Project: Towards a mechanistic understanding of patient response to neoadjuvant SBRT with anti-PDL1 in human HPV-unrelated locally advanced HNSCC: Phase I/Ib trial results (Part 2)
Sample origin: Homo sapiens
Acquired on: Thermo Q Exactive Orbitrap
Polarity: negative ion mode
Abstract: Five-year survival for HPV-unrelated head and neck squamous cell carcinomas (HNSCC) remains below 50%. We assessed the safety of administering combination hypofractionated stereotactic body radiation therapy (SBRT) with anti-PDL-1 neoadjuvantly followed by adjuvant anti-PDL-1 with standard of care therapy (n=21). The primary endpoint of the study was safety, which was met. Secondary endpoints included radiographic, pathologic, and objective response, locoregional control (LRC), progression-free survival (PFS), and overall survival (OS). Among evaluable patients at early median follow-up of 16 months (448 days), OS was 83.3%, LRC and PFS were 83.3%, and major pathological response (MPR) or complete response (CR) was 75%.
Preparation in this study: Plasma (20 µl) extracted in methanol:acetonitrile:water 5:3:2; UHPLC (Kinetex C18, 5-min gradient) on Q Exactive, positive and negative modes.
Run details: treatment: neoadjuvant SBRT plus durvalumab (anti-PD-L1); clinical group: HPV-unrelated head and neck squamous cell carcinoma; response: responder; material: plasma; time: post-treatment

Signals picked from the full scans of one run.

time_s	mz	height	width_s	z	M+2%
195	195.054	5.2e4	32	-	-
195	136.998	4.9e4	34	-	-
195	113.034	4.8e4	22	-	-
195	194.021	4.8e4	7	-	-
195	172.014	4.3e4	5	-	-
195	268.059	4.2e4	17	-	-
195	205.026	4.0e4	4	-	-
195	151.014	3.9e4	12	-	-
195	206.031	3.7e4	9	-	-
195	249.064	3.3e4	7	-	-
195	176.020	1.1e5	34	-	-
195	100.014	9.7e4	35	-	-
195	218.068	5.9e4	33	-	-
195	174.005	5.2e4	39	-	-
195	178.036	3.9e4	10	-	-
195	139.014	3.7e4	9	-	-
195	242.079	3.7e4	4	-	-
195	125.009	3.5e4	2	-	-
197	146.054	1.9e5	46	-	-
197	105.044	1.8e5	53	-	-
197	91.012	1.8e5	43	-	-
197	128.024	1.7e5	41	-	-
197	125.017	8.7e4	44	-	-
197	135.042	6.2e4	34	-	-
197	175.037	3.9e4	18	-	-
197	164.028	3.5e4	5	-	-
197	221.057	2.0e5	44	-	-
197	183.067	1.7e5	47	-	-
197	173.082	1.7e5	48	-	-
197	160.014	1.6e5	34	-	-
197	132.006	1.6e5	41	-	-
197	133.039	1.5e5	53	-	-
197	208.062	1.4e5	44	-	-
197	145.027	1.3e5	34	-	-
197	214.073	1.3e5	47	-	-
197	206.046	1.1e5	34	-	-
197	172.038	1.1e5	42	-	-
197	168.043	1.0e5	32	-	-
197	224.057	9.9e4	32	-	-
197	160.033	8.9e4	34	-	-
197	156.007	8.8e4	35	-	-
197	118.023	8.4e4	44	-	-
197	197.034	8.2e4	34	-	-
197	201.041	8.0e4	41	-	-
197	241.048	7.4e4	24	-	-
197	203.057	7.4e4	11	-	-
197	208.026	7.4e4	33	-	-
197	199.025	7.3e4	28	-	-
197	148.001	7.1e4	44	-	-
197	161.033	6.8e4	42	-	-
197	143.024	6.0e4	32	-	-
197	189.052	6.0e4	15	-	-
197	187.045	5.7e4	43	-	-
197	247.073	5.2e4	33	-	-
197	185.010	5.0e4	41	-	-
197	126.008	4.8e4	24	-	-
197	188.033	4.6e4	33	-	-
197	186.030	4.6e4	11	-	-
197	166.040	4.4e4	5	-	-
197	91.005	4.3e4	13	-	-
197	211.049	4.0e4	27	-	-
197	289.095	3.5e4	2	-	-
197	189.041	1.6e5	44	-	-
197	211.037	1.6e5	34	-	-
197	223.037	1.4e5	31	-	-
197	210.041	1.4e5	34	-	-
197	169.026	1.3e5	44	-	-
197	214.036	1.2e5	25	-	-
197	185.033	1.2e5	44	-	-
197	154.040	1.1e5	32	-	-
197	156.019	1.1e5	28	-	-
197	200.021	1.0e5	41	-	-
197	222.041	8.5e4	9	-	-
197	233.058	7.5e4	34	-	-
197	140.012	7.1e4	27	-	-
197	133.059	7.0e4	47	-	-
197	220.062	6.7e4	33	-	-
197	222.078	6.6e4	32	-	-
197	199.049	6.6e4	28	-	-
197	147.019	6.1e4	20	-	-
197	181.039	6.1e4	34	-	-
197	249.089	5.7e4	20	-	-
197	134.018	5.6e4	34	-	-
197	213.041	5.6e4	8	-	-
197	168.019	5.5e4	15	-	-
197	253.084	5.1e4	32	-	-
197	209.046	5.1e4	15	-	-
197	236.057	4.8e4	17	-	-
197	181.015	4.7e4	11	-	-
197	277.096	4.4e4	21	-	-
197	240.052	4.2e4	7	-	-
197	151.061	4.2e4	25	-	-
197	226.061	4.1e4	5	-	-
197	279.075	4.0e4	7	-	-
197	214.048	3.7e4	4	-	-
197	203.068	3.7e4	6	-	-
197	270.074	3.1e4	1	-	-
198	196.050	8.5e4	34	-	-
198	189.060	5.2e4	42	-	-
198	174.053	4.1e4	26	-	-
198	197.070	3.4e4	3	-	-
198	175.049	3.2e4	7	-	-
198	114.008	1.8e5	5	-	-
198	161.082	1.6e5	48	-	-
198	380.714	6.0e4	5	-	-
198	165.077	6.0e4	45	-	-
198	283.264	5.6e4	24	-	-
198	159.938	4.8e4	5	-	-
198	278.116	4.5e4	16	-	-
198	150.041	4.5e4	5	-	-
198	214.109	3.4e4	3	-	-
198	162.030	1.8e5	34	-	-
198	202.073	1.6e5	48	-	-
198	150.066	1.4e5	57	-	-
198	77.013	1.1e5	46	-	-
198	188.020	1.1e5	44	-	-
198	84.008	1.0e5	37	-	-
198	94.040	9.9e4	53	-	-
198	212.068	8.4e4	44	-	-
198	226.048	6.3e4	34	-	-
198	137.009	5.6e4	41	-	-
198	157.027	5.6e4	6	-	-
198	122.011	5.5e4	41	-	-
198	224.032	5.4e4	32	-	-
198	230.068	5.1e4	41	-	-
198	188.045	5.0e4	35	-	-
198	176.093	4.3e4	2	-	-
198	180.018	4.1e4	11	-	-
198	134.011	4.0e4	3	-	-
198	215.057	3.9e4	5	-	-
198	255.100	3.8e4	3	-	-
199	106.016	1.3e5	41	-	-
199	138.066	1.1e5	93	-	-
199	127.016	5.0e4	6	-	-
199	249.064	4.5e4	3	-	-
199	173.029	3.9e4	28	-	-
199	312.823	4.9e4	4	-	-
200	148.062	1.2e5	36	-	-
200	134.054	7.2e4	39	-	-
200	204.088	6.0e4	35	-	-
200	278.079	4.3e4	23	-	-
200	231.042	3.6e4	3	-	-
200	107.036	1.6e5	13	-	-
200	96.055	1.3e5	39	-	-
200	135.066	1.2e5	40	-	-
200	81.044	6.6e4	40	-	-
200	93.044	6.4e4	48	-	-
200	172.070	6.1e4	2	-	-
200	92.013	4.6e4	27	-	-
200	122.054	4.5e4	27	-	-
200	291.111	3.8e4	3	-	-
200	111.038	3.8e4	16	-	-
200	238.073	3.2e4	3	-	-
200	178.049	3.1e4	3	-	-
200	96.008	1.9e5	50	-	-
200	104.011	1.5e5	34	-	-
200	123.006	1.3e5	43	-	-
200	139.025	9.6e4	37	-	-
200	167.020	8.2e4	34	-	-
200	106.027	6.4e4	18	-	-
200	124.998	5.7e4	24	-	-
200	109.027	5.1e4	35	-	-
201	119.047	1.5e5	46	-	-
201	117.008	7.1e4	39	-	-
201	208.050	5.5e4	30	-	-
201	127.016	4.4e4	1	-	-
201	164.028	2.9e4	3	-	-
201	214.060	3.9e4	9	-	-
202	133.027	1.1e5	50	-	-
202	117.032	3.9e4	17	-	-
202	127.015	3.4e4	3	-	-
203	269.249	3.9e4	1	-	-
204	149.022	5.7e4	39	-	-
204	131.022	4.1e4	11	-	-
204	134.011	2.7e4	3	-	-
204	239.068	1.3e5	33	-	-
204	250.084	1.3e5	33	-	-
204	171.018	9.7e4	33	-	-
204	152.045	8.0e4	41	-	-
204	185.021	7.8e4	32	-	-
204	266.080	7.3e4	38	-	-
204	162.049	7.2e4	41	-	-
204	173.009	7.2e4	32	-	-
204	137.022	6.7e4	41	-	-
204	157.027	6.7e4	23	-	-
204	232.037	5.7e4	25	-	-
204	275.080	5.5e4	33	-	-
204	174.017	5.2e4	44	-	-
204	141.029	5.0e4	25	-	-
204	151.061	4.4e4	3	-	-
204	92.032	4.1e4	32	-	-
204	196.045	3.7e4	4	-	-
204	390.312	3.7e4	2	-	-
204	170.058	3.5e4	4	-	-
204	146.071	1.5e5	57	-	-
204	94.011	8.9e4	37	-	-
204	109.014	6.8e4	21	-	-
204	121.059	5.7e4	46	-	-
204	100.022	4.7e4	13	-	-
204	174.066	4.7e4	48	-	-
204	279.075	4.4e4	6	-	-
204	125.009	4.4e4	4	-	-
204	139.014	3.8e4	7	-	-
206	217.047	5.4e4	34	-	-
206	129.032	2.0e5	41	-	-
206	114.008	2.0e5	8	-	-
206	202.036	2.0e5	44	-	-
206	79.016	1.9e5	46	-	-
206	160.038	1.9e5	34	-	-
206	173.033	1.9e5	43	-	-
206	236.069	1.8e5	44	-	-
206	222.053	1.7e5	44	-	-
206	204.052	1.6e5	44	-	-
206	96.019	1.6e5	43	-	-
206	67.029	1.6e5	38	-	-
206	201.052	1.5e5	33	-	-
206	193.026	1.5e5	32	-	-
206	109.998	1.4e5	34	-	-
206	215.068	1.4e5	43	-	-
206	197.046	1.4e5	29	-	-
206	224.068	1.3e5	34	-	-
206	238.048	1.3e5	13	-	-
206	181.026	1.3e5	33	-	-
206	237.053	1.3e5	32	-	-
206	192.031	1.2e5	32	-	-
206	252.064	1.2e5	31	-	-
206	210.053	1.2e5	33	-	-
206	215.032	1.2e5	34	-	-
206	216.052	1.2e5	34	-	-
206	229.047	1.1e5	34	-	-
206	173.057	1.1e5	41	-	-
206	148.038	1.1e5	44	-	-
206	187.036	1.1e5	44	-	-
206	248.069	1.1e5	31	-	-
206	171.054	1.1e5	45	-	-
206	165.004	9.9e4	34	-	-
206	115.029	9.7e4	41	-	-
206	182.010	9.7e4	34	-	-
206	105.008	9.6e4	34	-	-
206	156.043	9.6e4	34	-	-
206	140.009	8.8e4	38	-	-
206	212.045	8.7e4	35	-	-
206	243.063	8.4e4	6	-	-
206	164.033	8.1e4	42	-	-
206	179.035	8.1e4	34	-	-
206	241.084	8.0e4	44	-	-
206	227.032	7.6e4	13	-	-
206	150.017	7.4e4	39	-	-
206	197.021	7.1e4	44	-	-
206	254.079	7.0e4	33	-	-
206	189.028	6.9e4	39	-	-
206	146.009	6.5e4	34	-	-
206	192.015	6.3e4	7	-	-
206	179.020	6.2e4	27	-	-
206	160.070	6.1e4	35	-	-
206	112.998	6.0e4	42	-	-
206	72.992	6.0e4	17	-	-
206	255.063	5.9e4	22	-	-
206	206.031	5.7e4	8	-	-
206	231.063	5.5e4	44	-	-
206	228.063	5.0e4	42	-	-
206	214.060	4.8e4	13	-	-
206	162.053	4.7e4	29	-	-
206	226.061	4.7e4	11	-	-
206	235.061	4.7e4	4	-	-
206	249.064	4.6e4	21	-	-
206	203.068	4.4e4	16	-	-
206	96.031	4.3e4	14	-	-
206	193.051	4.2e4	23	-	-
206	236.032	4.2e4	6	-	-
206	129.045	3.8e4	11	-	-
206	196.038	4.1e4	24	-	-
206	256.059	3.4e4	2	-	-
207	105.032	1.9e5	42	-	-
207	176.033	3.6e4	6	-	-
207	86.023	3.4e4	10	-	-
207	183.054	1.6e5	42	-	-
207	238.084	1.3e5	32	-	-
207	158.054	1.3e5	44	-	-
207	199.062	9.4e4	47	-	-
207	226.084	9.3e4	32	-	-
207	219.042	9.0e4	31	-	-
207	220.037	7.3e4	10	-	-
207	262.084	7.3e4	33	-	-
207	246.053	7.2e4	24	-	-
207	264.064	7.1e4	34	-	-
207	261.064	5.9e4	22	-	-
207	235.037	5.7e4	32	-	-
207	263.080	5.6e4	36	-	-
207	210.065	5.2e4	33	-	-
207	127.016	5.1e4	4	-	-
207	211.062	5.1e4	34	-	-
207	260.069	4.9e4	33	-	-
207	200.045	4.5e4	7	-	-
207	182.034	4.5e4	44	-	-
207	253.048	3.9e4	8	-	-
207	262.048	3.9e4	4	-	-
207	191.093	3.7e4	5	-	-
207	238.073	3.2e4	6	-	-
207	210.078	1.9e5	44	-	-
207	237.089	1.7e5	41	-	-
207	174.077	1.6e5	33	-	-
207	176.057	1.2e5	51	-	-
207	212.093	1.2e5	22	-	-
207	187.073	1.2e5	44	-	-
207	235.073	1.1e5	34	-	-
207	189.077	1.1e5	33	-	-
207	239.105	1.1e5	21	-	-
207	177.077	1.1e5	22	-	-
207	240.064	9.8e4	44	-	-
207	205.072	8.6e4	18	-	-
207	173.065	8.4e4	41	-	-
207	229.084	8.1e4	48	-	-
207	224.094	6.5e4	32	-	-
207	279.111	6.4e4	35	-	-
207	253.809	5.9e4	35	-	-
207	201.077	5.9e4	21	-	-
207	390.312	5.3e4	5	-	-
207	520.393	5.2e4	6	-	-
207	276.100	5.2e4	31	-	-
207	243.100	5.0e4	5	-	-
207	191.020	4.7e4	23	-	-
207	291.111	4.2e4	5	-	-
207	214.048	4.0e4	13	-	-
207	215.104	3.9e4	4	-	-
207	194.021	3.9e4	9	-	-
207	196.842	3.7e4	3	-	-
207	214.092	3.6e4	3	-	-
207	268.095	3.1e4	6	-	-
207	255.100	3.1e4	3	-	-
208	114.008	1.4e5	2	-	-
208	215.057	3.8e4	7	-	-
208	180.018	3.0e4	1	-	-
210	568.772	4.3e4	6	-	-
210	203.044	3.8e4	4	-	-
210	583.256	5.0e4	2	-	-
210	206.031	3.5e4	3	-	-
210	175.049	3.3e4	4	-	-
210	120.032	2.9e4	2	-	-
211	162.066	1.0e5	47	-	-
211	509.362	5.0e4	6	-	-
211	293.127	4.6e4	2	-	-
211	176.093	4.4e4	4	-	-
211	199.081	2.9e4	2	-	-
212	173.070	4.0e4	6	-	-
212	247.048	3.2e4	4	-	-
212	114.008	1.6e5	4	-	-
212	170.058	3.1e4	4	-	-
212	135.006	2.8e4	2	-	-
213	79.029	1.8e5	43	-	-
213	115.014	1.2e5	15	-	-
213	126.008	4.2e4	13	-	-
213	116.011	4.2e4	5	-	-
213	113.034	4.0e4	15	-	-
213	137.993	3.5e4	4	-	-
213	166.040	3.2e4	4	-	-
213	110.023	3.1e4	4	-	-
213	168.056	3.1e4	4	-	-
214	126.030	1.1e5	21	-	-
214	85.003	8.2e4	37	-	-
214	75.007	8.1e4	39	-	-
214	228.088	4.9e4	47	-	-
214	124.027	3.9e4	7	-	-
214	236.057	3.7e4	13	-	-
214	141.029	3.6e4	6	-	-
214	186.053	3.3e4	5	-	-
214	199.045	3.3e4	4	-	-
214	108.032	3.2e4	3	-	-
214	291.075	3.0e4	6	-	-
214	94.028	3.7e4	12	-	-
215	291.111	3.7e4	3	-	-
215	173.029	3.7e4	16	-	-
215	162.053	3.6e4	14	-	-
215	254.043	3.0e4	3	-	-
215	143.043	3.0e4	3	-	-
215	256.059	3.6e4	8	-	-
215	178.061	4.5e4	27	-	-
215	279.075	3.6e4	8	-	-
215	199.081	3.2e4	7	-	-
216	134.022	7.0e4	34	-	-
216	180.040	7.0e4	45	-	-
216	162.017	5.3e4	34	-	-
216	114.018	3.7e4	7	-	-
216	100.022	3.7e4	7	-	-
216	178.049	3.4e4	5	-	-
216	127.016	4.5e4	6	-	-
217	92.013	4.2e4	12	-	-
217	289.096	3.5e4	13	-	-
217	114.008	1.6e5	4	-	-
217	249.053	5.6e4	33	-	-
217	193.039	4.7e4	31	-	-
217	214.048	3.9e4	2	-	-
217	209.046	3.9e4	14	-	-
217	191.020	3.5e4	7	-	-
217	276.064	3.4e4	3	-	-
217	105.019	9.1e4	39	-	-
217	151.061	4.3e4	17	-	-
218	192.015	4.2e4	7	-	-
218	178.036	4.0e4	12	-	-
218	122.054	3.9e4	9	-	-
